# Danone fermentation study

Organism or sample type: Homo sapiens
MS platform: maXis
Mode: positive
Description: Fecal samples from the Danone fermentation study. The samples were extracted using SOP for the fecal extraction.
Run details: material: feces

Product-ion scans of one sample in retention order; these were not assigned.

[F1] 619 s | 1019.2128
87.044 [13]
389.256 [8]
505.336 [10]
563.376 [14]
621.423 [15]
679.457 [13]
737.507 [10]
738.501 [7]
795.543 [19]
853.586 [16]
854.596 [9]
911.622 [13]
969.666 [7]
994.680 [9]
1008.222 [9]
1015.221 [20]
1015.707 [38]
1016.231 [118]
1016.732 [137]
1017.237 [96]
1017.688 [105]
1019.211 [999]

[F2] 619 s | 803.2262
117.091 [34]
175.133 [20]
286.858 [18]
325.219 [27]
438.289 [48]
505.332 [26]
525.854 [18]
554.367 [36]
583.405 [31]
612.407 [27]
679.463 [31]
680.454 [19]
686.811 [18]
699.490 [18]
737.508 [25]
795.550 [37]
796.551 [21]
799.919 [18]
800.553 [20]
801.236 [93]
801.573 [91]
803.223 [999]

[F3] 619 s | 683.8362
99.081 [416]
117.092 [406]
175.133 [407]
186.125 [400]
247.830 [440]
267.180 [482]
305.875 [377]
325.221 [501]
366.138 [339]
389.250 [580]
409.268 [415]
438.289 [555]
447.293 [915]
467.310 [490]
496.336 [434]
505.335 [642]
525.350 [391]
554.372 [443]
563.376 [447]
621.423 [719]
679.463 [999]
680.465 [407]

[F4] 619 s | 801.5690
87.045 [315]
157.123 [436]
175.135 [205]
325.221 [175]
337.108 [186]
389.248 [289]
438.291 [265]
447.297 [255]
467.309 [207]
467.812 [188]
505.333 [287]
525.359 [313]
525.853 [253]
563.375 [209]
621.427 [287]
686.810 [198]
687.135 [216]
737.504 [339]
795.557 [350]
796.231 [188]
796.556 [313]
801.568 [999]

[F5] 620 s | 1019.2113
87.044 [10]
99.080 [11]
117.090 [9]
447.289 [9]
505.333 [9]
563.378 [19]
621.420 [18]
679.458 [20]
737.503 [20]
795.540 [23]
796.551 [8]
853.579 [15]
854.591 [10]
911.618 [11]
969.662 [14]
1015.209 [19]
1015.709 [21]
1016.227 [120]
1016.731 [136]
1017.237 [82]
1017.688 [84]
1019.211 [999]

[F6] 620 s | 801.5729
117.090 [195]
175.132 [137]
244.166 [145]
363.915 [182]
389.246 [146]
409.264 [226]
438.292 [125]
438.793 [137]
447.288 [140]
467.808 [140]
496.341 [135]
554.371 [130]
554.883 [125]
563.379 [147]
583.894 [140]
612.411 [183]
679.450 [181]
737.502 [214]
795.549 [453]
796.542 [156]
799.901 [129]
801.572 [999]

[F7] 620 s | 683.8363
81.031 [547]
99.081 [552]
117.090 [489]
175.132 [537]
244.165 [387]
247.829 [407]
305.872 [582]
325.221 [409]
380.245 [424]
389.251 [959]
409.268 [575]
438.288 [527]
438.788 [442]
447.294 [888]
467.306 [551]
496.329 [589]
505.335 [765]
525.352 [537]
563.377 [553]
621.418 [952]
679.463 [999]
680.465 [422]

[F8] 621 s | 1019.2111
117.089 [12]
389.251 [8]
447.296 [18]
505.335 [18]
563.371 [14]
621.414 [12]
622.423 [8]
679.465 [12]
680.467 [10]
737.499 [24]
795.539 [14]
796.554 [10]
853.580 [12]
911.628 [12]
969.670 [9]
1015.199 [13]
1015.707 [14]
1016.229 [101]
1016.732 [139]
1017.237 [87]
1017.685 [65]
1019.209 [999]

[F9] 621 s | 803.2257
99.079 [22]
117.093 [31]
157.126 [15]
409.271 [23]
438.283 [16]
447.291 [30]
467.312 [24]
496.331 [18]
496.839 [32]
505.326 [19]
554.370 [32]
563.379 [21]
679.462 [15]
687.138 [17]
737.504 [27]
795.549 [48]
796.545 [18]
797.549 [15]
800.884 [19]
801.232 [107]
801.569 [132]
803.222 [999]

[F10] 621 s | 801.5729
81.031 [179]
87.045 [181]
99.079 [355]
117.091 [209]
175.132 [329]
380.746 [231]
389.248 [214]
438.290 [231]
447.297 [181]
467.315 [357]
505.345 [176]
621.419 [313]
679.452 [231]
680.461 [176]
738.507 [218]
795.542 [392]
796.223 [214]
796.562 [279]
798.542 [193]
798.878 [188]
799.917 [240]
801.571 [999]

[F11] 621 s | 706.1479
81.032 [55]
99.080 [31]
117.091 [32]
337.111 [50]
365.135 [999]
366.139 [225]
367.144 [46]
445.269 [31]
563.367 [30]
619.404 [32]
622.003 [27]
686.805 [302]
687.138 [326]
687.475 [227]
688.149 [28]
702.952 [38]
703.521 [27]
703.833 [48]
704.164 [66]
704.473 [80]
704.641 [29]
706.147 [431]

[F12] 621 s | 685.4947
99.079 [592]
117.091 [710]
175.132 [553]
186.124 [800]
247.830 [554]
267.177 [570]
302.208 [401]
305.872 [858]
325.219 [771]
363.916 [408]
389.255 [788]
409.268 [462]
438.290 [726]
447.295 [726]
467.310 [640]
496.332 [522]
505.333 [624]
525.350 [419]
563.374 [491]
621.416 [635]
679.465 [999]
680.469 [422]

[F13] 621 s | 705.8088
305.198 [51]
305.870 [52]
313.200 [41]
365.137 [999]
366.141 [231]
437.742 [41]
438.291 [35]
467.308 [48]
496.334 [38]
619.398 [40]
649.396 [31]
680.457 [44]
686.800 [331]
687.138 [268]
687.470 [255]
687.819 [47]
688.147 [34]
688.475 [33]
703.484 [31]
703.822 [59]
704.161 [81]
705.808 [794]

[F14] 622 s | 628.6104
91.057 [19]
99.079 [30]
117.094 [19]
158.965 [23]
182.084 [18]
196.115 [17]
202.126 [16]
226.952 [43]
252.776 [16]
305.297 [16]
308.292 [329]
309.299 [99]
321.326 [368]
322.327 [127]
500.375 [17]
559.512 [19]
625.289 [29]
625.403 [27]
626.394 [36]
626.438 [25]
626.600 [75]
628.614 [999]

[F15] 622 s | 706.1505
81.031 [60]
87.043 [80]
101.097 [48]
293.205 [31]
337.101 [49]
365.135 [999]
366.144 [159]
445.275 [32]
447.288 [34]
467.310 [32]
467.807 [33]
679.442 [35]
686.799 [236]
687.142 [297]
687.465 [138]
687.807 [114]
688.139 [38]
703.005 [30]
703.822 [101]
704.152 [107]
704.485 [150]
706.147 [788]

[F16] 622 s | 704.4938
87.043 [62]
117.092 [80]
186.126 [60]
200.123 [69]
226.952 [87]
233.173 [90]
267.185 [72]
273.188 [66]
337.108 [80]
365.074 [78]
365.137 [999]
366.134 [176]
447.294 [67]
496.322 [54]
679.456 [103]
686.755 [57]
686.797 [162]
687.132 [145]
687.474 [82]
698.831 [51]
701.446 [60]
702.750 [51]

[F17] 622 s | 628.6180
142.940 [15]
157.121 [22]
177.116 [14]
226.950 [23]
264.169 [14]
307.318 [14]
308.295 [229]
309.298 [60]
319.315 [35]
321.267 [14]
321.325 [529]
322.332 [140]
329.189 [13]
424.189 [16]
456.974 [14]
485.291 [14]
566.188 [26]
586.576 [17]
626.370 [15]
626.605 [92]
626.963 [14]
628.614 [999]

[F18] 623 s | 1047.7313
87.045 [83]
337.099 [71]
365.128 [85]
417.242 [71]
419.976 [61]
698.502 [59]
737.014 [58]
880.923 [74]
1018.701 [274]
1019.121 [88]
1019.212 [227]
1019.712 [223]
1023.732 [58]
1024.216 [81]
1024.713 [58]
1027.726 [59]
1044.214 [130]
1044.722 [181]
1045.235 [174]
1045.435 [78]
1045.732 [108]
1047.722 [999]

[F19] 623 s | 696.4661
117.089 [160]
247.169 [109]
337.109 [133]
365.132 [138]
371.246 [182]
409.263 [162]
434.850 [124]
437.275 [167]
495.320 [102]
496.329 [235]
510.355 [124]
581.370 [102]
621.424 [165]
660.979 [99]
675.467 [112]
679.460 [107]
690.961 [99]
693.129 [107]
693.472 [233]
694.482 [129]
694.807 [359]
696.470 [999]

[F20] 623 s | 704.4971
81.031 [65]
87.045 [58]
117.091 [71]
175.131 [52]
197.114 [45]
215.145 [52]
233.181 [46]
325.229 [54]
365.136 [999]
366.141 [126]
389.248 [56]
437.290 [41]
448.303 [46]
505.336 [84]
619.395 [43]
621.423 [106]
686.803 [156]
687.145 [128]
687.474 [78]
700.785 [64]
702.506 [47]
704.487 [156]

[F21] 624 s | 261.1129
91.979 [56]
95.081 [52]
146.908 [46]
177.056 [54]
191.898 [39]
202.945 [37]
261.112 [999]

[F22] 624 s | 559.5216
87.042 [38]
117.098 [17]
184.067 [11]
216.924 [33]
285.128 [12]
326.872 [20]
337.101 [20]
352.800 [13]
440.272 [11]
457.271 [15]
486.303 [11]
493.000 [13]
515.317 [13]
517.467 [13]
527.362 [20]
549.487 [16]
556.404 [15]
556.491 [16]
556.904 [17]
557.087 [13]
557.428 [21]
559.520 [999]

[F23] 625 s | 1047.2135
87.045 [62]
117.092 [31]
447.298 [34]
505.327 [25]
561.359 [28]
619.412 [25]
795.540 [25]
836.566 [28]
1018.720 [34]
1019.209 [45]
1019.744 [44]
1020.225 [24]
1023.698 [34]
1024.204 [42]
1024.702 [27]
1025.702 [33]
1042.773 [36]
1044.223 [204]
1044.731 [179]
1045.235 [206]
1045.333 [35]
1047.212 [999]

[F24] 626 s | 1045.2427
87.045 [609]
99.077 [185]
117.088 [143]
157.121 [123]
175.134 [253]
258.165 [115]
343.205 [137]
447.305 [149]
505.332 [126]
621.409 [264]
737.507 [166]
738.504 [137]
795.554 [213]
960.145 [135]
971.715 [157]
996.167 [121]
1023.700 [382]
1024.201 [149]
1041.771 [146]
1042.245 [194]
1042.761 [146]
1045.240 [999]

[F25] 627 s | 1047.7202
87.045 [44]
200.123 [42]
203.130 [18]
337.098 [20]
559.516 [19]
563.363 [18]
621.412 [22]
677.424 [18]
679.454 [29]
795.540 [25]
911.633 [24]
969.678 [23]
1018.709 [29]
1024.176 [22]
1024.221 [33]
1024.689 [37]
1044.237 [79]
1044.732 [106]
1045.118 [21]
1045.241 [220]
1045.748 [181]
1047.726 [999]

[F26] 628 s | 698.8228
81.031 [265]
87.046 [316]
99.080 [260]
117.090 [525]
175.134 [215]
233.176 [380]
371.239 [248]
409.271 [232]
438.287 [310]
447.289 [242]
467.308 [300]
467.809 [195]
505.332 [327]
559.523 [985]
560.524 [420]
621.418 [213]
679.473 [219]
680.465 [197]
696.133 [685]
696.471 [999]
696.802 [399]
697.137 [292]

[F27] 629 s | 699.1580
81.031 [394]
87.044 [639]
99.079 [363]
117.090 [676]
175.134 [573]
233.173 [707]
247.832 [471]
267.176 [517]
305.873 [449]
389.255 [417]
409.266 [372]
438.289 [426]
447.290 [474]
467.313 [414]
496.322 [400]
559.518 [542]
560.515 [417]
695.976 [431]
696.130 [795]
696.468 [999]
696.803 [919]
697.137 [497]

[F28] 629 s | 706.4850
81.030 [19]
87.042 [27]
99.080 [19]
117.090 [29]
186.125 [25]
244.167 [19]
267.179 [26]
273.187 [21]
325.220 [29]
365.134 [105]
366.137 [22]
409.268 [24]
447.293 [21]
467.312 [20]
496.328 [22]
505.333 [22]
679.462 [19]
703.823 [21]
704.150 [39]
704.497 [70]
704.832 [76]
706.484 [999]

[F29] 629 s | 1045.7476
87.044 [592]
117.089 [144]
157.105 [148]
175.131 [124]
291.222 [131]
447.291 [204]
505.330 [139]
563.374 [168]
679.468 [398]
737.503 [278]
795.508 [124]
795.546 [144]
853.586 [204]
911.589 [117]
911.634 [131]
1024.207 [274]
1024.710 [117]
1025.206 [117]
1042.269 [204]
1043.727 [135]
1044.235 [614]
1045.749 [999]

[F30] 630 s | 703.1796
87.043 [463]
99.079 [461]
101.097 [457]
117.091 [849]
157.121 [422]
186.126 [454]
255.156 [349]
267.178 [397]
273.189 [496]
305.870 [367]
325.216 [447]
365.135 [999]
409.266 [454]
438.292 [474]
438.790 [455]
447.294 [487]
467.308 [540]
496.330 [646]
505.338 [557]
563.382 [424]
621.418 [558]
679.462 [517]

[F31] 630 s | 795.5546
101.096 [344]
117.090 [252]
175.129 [319]
233.175 [344]
247.825 [404]
248.164 [291]
325.225 [255]
380.242 [272]
438.289 [330]
467.310 [257]
467.810 [319]
496.330 [424]
496.836 [263]
505.335 [360]
525.357 [404]
554.373 [387]
563.377 [462]
612.413 [347]
621.421 [265]
679.459 [368]
737.510 [308]
793.489 [999]

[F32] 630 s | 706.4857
87.043 [20]
117.090 [46]
175.133 [17]
186.124 [23]
215.144 [21]
233.175 [19]
305.874 [19]
306.210 [17]
325.219 [16]
365.134 [100]
389.248 [18]
438.287 [21]
447.293 [22]
505.333 [18]
563.375 [18]
621.422 [23]
679.469 [22]
699.159 [19]
704.145 [29]
704.497 [75]
704.830 [83]
706.485 [999]

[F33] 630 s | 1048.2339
87.044 [31]
99.080 [14]
389.242 [16]
621.421 [22]
679.469 [24]
680.478 [14]
737.490 [21]
795.543 [27]
853.592 [29]
911.630 [18]
969.661 [17]
1024.198 [23]
1024.705 [14]
1044.221 [73]
1044.315 [13]
1044.725 [82]
1045.248 [127]
1045.754 [150]
1046.253 [77]
1046.613 [20]
1046.706 [329]
1048.233 [999]

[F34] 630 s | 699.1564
87.044 [783]
117.090 [912]
157.121 [432]
186.124 [746]
215.148 [469]
267.178 [496]
325.224 [542]
371.241 [377]
389.254 [427]
409.268 [737]
438.290 [746]
447.295 [999]
467.311 [795]
496.329 [721]
505.335 [544]
559.517 [383]
563.388 [450]
621.418 [604]
679.463 [664]
696.128 [489]
696.467 [797]
696.811 [471]

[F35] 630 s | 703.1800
81.030 [490]
87.044 [456]
99.081 [378]
117.091 [758]
175.132 [475]
186.126 [392]
247.831 [383]
267.178 [452]
305.874 [432]
365.138 [999]
389.250 [557]
409.268 [426]
438.289 [496]
447.291 [641]
467.307 [383]
505.335 [804]
525.350 [400]
525.851 [388]
563.376 [493]
621.423 [499]
679.463 [834]
680.467 [409]

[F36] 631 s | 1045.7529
87.043 [386]
99.081 [266]
117.090 [80]
175.129 [140]
203.126 [127]
447.288 [90]
563.377 [79]
621.423 [134]
737.500 [140]
795.551 [189]
853.574 [209]
911.632 [90]
969.665 [105]
970.683 [80]
1023.695 [153]
1024.212 [80]
1024.717 [172]
1027.704 [83]
1042.786 [128]
1043.790 [94]
1044.221 [621]
1045.754 [999]

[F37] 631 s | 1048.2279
87.044 [24]
175.131 [15]
389.251 [14]
505.339 [13]
563.382 [9]
621.405 [9]
679.465 [13]
737.504 [16]
795.542 [13]
796.543 [12]
853.586 [9]
911.633 [11]
970.689 [16]
1024.211 [12]
1044.229 [56]
1044.733 [65]
1045.248 [141]
1045.642 [9]
1045.752 [180]
1046.256 [112]
1046.706 [251]
1048.231 [999]

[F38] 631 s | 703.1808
81.030 [391]
99.081 [347]
117.090 [589]
157.120 [372]
175.132 [457]
186.123 [395]
267.181 [436]
273.186 [356]
325.220 [480]
365.135 [999]
389.252 [679]
409.267 [426]
438.287 [760]
438.789 [407]
447.292 [470]
467.313 [775]
496.331 [399]
505.339 [425]
563.380 [383]
621.419 [709]
679.463 [838]
680.467 [372]

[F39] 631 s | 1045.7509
87.043 [365]
115.076 [142]
117.092 [209]
229.140 [121]
447.292 [118]
505.335 [113]
563.370 [123]
621.421 [290]
679.461 [187]
680.462 [195]
737.501 [482]
795.547 [215]
796.550 [195]
853.588 [268]
854.596 [158]
911.636 [207]
969.669 [207]
1023.695 [137]
1024.201 [259]
1024.706 [188]
1044.227 [603]
1045.756 [999]

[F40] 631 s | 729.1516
87.044 [119]
337.105 [122]
685.439 [999]
686.349 [60]
686.442 [472]
687.439 [117]
705.505 [73]
705.809 [78]
706.090 [96]
706.153 [613]
706.481 [992]
706.567 [84]
706.819 [537]
707.150 [208]
707.826 [101]
725.174 [71]
725.500 [130]
725.833 [92]
726.185 [75]
726.495 [127]
726.600 [56]
727.476 [484]

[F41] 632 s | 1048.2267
87.045 [8]
99.079 [9]
563.373 [19]
621.419 [10]
679.459 [21]
737.501 [36]
795.538 [18]
796.536 [8]
853.586 [16]
911.625 [8]
969.664 [14]
1023.697 [12]
1027.713 [16]
1028.717 [10]
1044.219 [27]
1044.717 [39]
1045.246 [104]
1045.749 [145]
1046.250 [88]
1046.556 [17]
1046.702 [140]
1048.226 [999]

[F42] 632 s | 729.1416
87.044 [62]
158.968 [60]
255.163 [91]
337.110 [63]
563.385 [52]
685.324 [54]
685.434 [999]
686.383 [65]
686.439 [403]
687.442 [90]
688.446 [87]
705.807 [62]
706.146 [771]
706.483 [847]
706.824 [692]
707.158 [260]
707.488 [100]
725.140 [72]
725.484 [112]
726.159 [131]
726.497 [71]
727.480 [332]

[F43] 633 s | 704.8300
87.042 [275]
99.080 [229]
117.090 [457]
175.131 [297]
215.143 [194]
233.174 [229]
244.165 [203]
247.828 [304]
267.177 [225]
273.186 [228]
305.873 [260]
325.219 [235]
365.135 [762]
389.248 [217]
438.284 [260]
447.291 [330]
467.303 [219]
505.333 [230]
621.417 [188]
679.456 [280]
699.483 [189]
704.826 [999]

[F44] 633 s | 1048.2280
87.042 [13]
117.091 [14]
505.341 [9]
563.378 [15]
621.415 [20]
679.459 [20]
737.502 [16]
738.509 [12]
795.543 [33]
853.585 [16]
854.578 [14]
911.627 [16]
969.671 [9]
1024.194 [10]
1044.234 [16]
1044.710 [13]
1045.245 [100]
1045.618 [11]
1045.753 [116]
1046.250 [73]
1046.706 [115]
1048.225 [999]

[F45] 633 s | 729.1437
87.043 [57]
117.089 [52]
337.099 [96]
365.137 [44]
685.437 [610]
686.433 [437]
687.429 [66]
705.471 [92]
705.791 [55]
706.147 [906]
706.381 [79]
706.482 [999]
706.815 [671]
707.148 [313]
707.825 [63]
725.486 [201]
725.823 [154]
726.026 [62]
726.160 [160]
726.473 [84]
727.467 [243]
727.553 [56]

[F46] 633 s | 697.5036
101.096 [372]
115.075 [365]
117.090 [782]
175.132 [555]
186.123 [595]
215.144 [471]
247.829 [999]
248.165 [434]
286.858 [375]
325.219 [355]
331.230 [395]
380.243 [520]
389.244 [464]
409.254 [350]
438.286 [735]
438.783 [392]
447.290 [634]
467.309 [632]
496.323 [520]
563.375 [355]
621.419 [424]
679.456 [565]

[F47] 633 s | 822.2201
87.039 [85]
175.137 [113]
229.141 [89]
316.714 [83]
337.104 [119]
360.759 [85]
706.491 [188]
706.825 [97]
707.156 [129]
769.856 [87]
802.880 [564]
803.218 [692]
803.553 [344]
803.884 [494]
804.223 [95]
818.207 [107]
818.582 [123]
818.914 [85]
819.896 [332]
820.235 [400]
820.554 [556]
822.217 [999]

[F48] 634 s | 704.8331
99.081 [202]
117.091 [394]
175.133 [278]
186.123 [219]
233.173 [197]
244.167 [197]
247.830 [339]
267.178 [261]
305.872 [264]
325.217 [203]
331.215 [193]
365.137 [515]
447.295 [267]
467.314 [238]
496.334 [214]
505.336 [216]
525.349 [198]
563.373 [237]
621.419 [237]
679.459 [386]
699.158 [209]
704.832 [999]

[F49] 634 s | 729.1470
87.044 [58]
638.199 [44]
685.432 [652]
686.439 [465]
687.123 [46]
687.447 [166]
689.452 [46]
702.724 [45]
705.806 [100]
706.152 [999]
706.486 [918]
706.816 [708]
706.883 [51]
707.161 [550]
707.479 [116]
725.152 [155]
725.498 [116]
725.812 [135]
726.159 [83]
726.510 [96]
727.390 [64]
727.468 [283]

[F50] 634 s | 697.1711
81.030 [584]
99.079 [508]
117.091 [999]
157.121 [595]
175.130 [488]
233.173 [433]
247.828 [746]
267.177 [595]
305.872 [514]
389.253 [514]
409.269 [566]
438.286 [883]
438.788 [549]
447.283 [645]
467.307 [825]
496.324 [604]
505.336 [953]
525.353 [418]
525.857 [595]
563.376 [441]
621.419 [476]
679.458 [479]

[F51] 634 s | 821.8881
81.032 [112]
87.042 [293]
371.240 [91]
706.148 [237]
706.834 [112]
707.157 [92]
802.869 [256]
802.900 [244]
803.234 [662]
803.301 [96]
803.555 [234]
803.882 [155]
804.228 [129]
806.548 [92]
818.248 [160]
818.579 [171]
818.895 [92]
819.243 [119]
819.592 [103]
819.897 [426]
820.230 [558]
821.888 [999]

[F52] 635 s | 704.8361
99.081 [231]
117.090 [288]
175.132 [255]
186.126 [254]
233.175 [189]
244.165 [214]
247.828 [187]
267.180 [262]
305.872 [324]
365.136 [575]
409.268 [275]
438.292 [301]
447.294 [350]
467.311 [211]
505.337 [315]
525.352 [266]
563.380 [254]
621.424 [296]
679.462 [428]
698.831 [200]
699.161 [243]
704.838 [999]

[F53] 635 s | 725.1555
87.043 [162]
90.978 [48]
175.135 [61]
277.162 [47]
360.259 [50]
659.248 [54]
685.440 [584]
686.438 [261]
704.456 [56]
706.150 [678]
706.483 [999]
706.824 [556]
707.154 [271]
707.484 [83]
721.169 [55]
721.499 [71]
722.497 [98]
722.974 [57]
723.174 [51]
723.445 [50]
723.536 [65]
725.160 [617]

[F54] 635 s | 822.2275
87.040 [119]
99.079 [68]
233.175 [105]
496.321 [60]
706.157 [91]
706.490 [145]
779.219 [63]
786.022 [82]
802.835 [96]
802.886 [196]
803.229 [439]
803.560 [441]
803.900 [67]
808.216 [70]
818.240 [90]
818.570 [94]
819.088 [64]
819.590 [62]
819.908 [276]
820.239 [261]
820.570 [451]
822.222 [999]

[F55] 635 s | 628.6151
91.946 [18]
167.070 [14]
187.001 [14]
211.042 [12]
226.951 [12]
279.142 [15]
286.869 [15]
308.297 [246]
309.299 [34]
310.304 [16]
319.311 [26]
321.327 [523]
322.330 [130]
323.336 [13]
334.683 [13]
337.102 [14]
365.137 [29]
559.524 [32]
585.399 [14]
626.465 [12]
626.598 [29]
628.615 [999]

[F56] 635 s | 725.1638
145.087 [49]
244.166 [56]
331.231 [46]
438.282 [36]
685.442 [599]
686.444 [300]
705.806 [43]
706.155 [879]
706.394 [40]
706.487 [999]
706.713 [35]
706.822 [689]
707.160 [272]
707.496 [86]
721.495 [54]
721.846 [35]
722.175 [60]
722.510 [50]
723.029 [71]
723.168 [103]
723.505 [186]
725.161 [657]

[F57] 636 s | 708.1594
365.138 [39]
679.462 [20]
704.838 [27]
705.823 [20]
706.155 [838]
706.490 [999]

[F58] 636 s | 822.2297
87.044 [231]
162.996 [95]
229.147 [111]
337.107 [115]
341.197 [99]
371.250 [95]
380.754 [120]
612.920 [144]
685.437 [115]
706.170 [103]
706.481 [268]
706.820 [220]
802.890 [542]
803.224 [597]
803.570 [468]
803.891 [245]
804.230 [165]
819.091 [101]
819.906 [525]
820.238 [346]
820.583 [890]
822.225 [999]

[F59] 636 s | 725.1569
87.044 [72]
175.134 [44]
200.121 [44]
233.174 [30]
337.111 [32]
685.381 [37]
685.437 [414]
686.443 [174]
687.445 [61]
706.093 [29]
706.150 [495]
706.487 [713]
706.821 [448]
707.042 [31]
707.156 [121]
707.493 [67]
721.504 [33]
721.830 [49]
722.507 [42]
723.194 [63]
723.498 [91]
725.159 [999]

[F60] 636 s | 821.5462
87.047 [126]
341.195 [48]
706.489 [194]
747.502 [55]
756.975 [56]
762.624 [55]
802.900 [239]
803.228 [287]
803.552 [185]
803.893 [134]
804.211 [75]
806.901 [69]
818.091 [54]
818.212 [64]
818.273 [56]
818.509 [61]
818.584 [131]
818.895 [55]
819.262 [53]
819.521 [49]
819.907 [234]
821.556 [999]
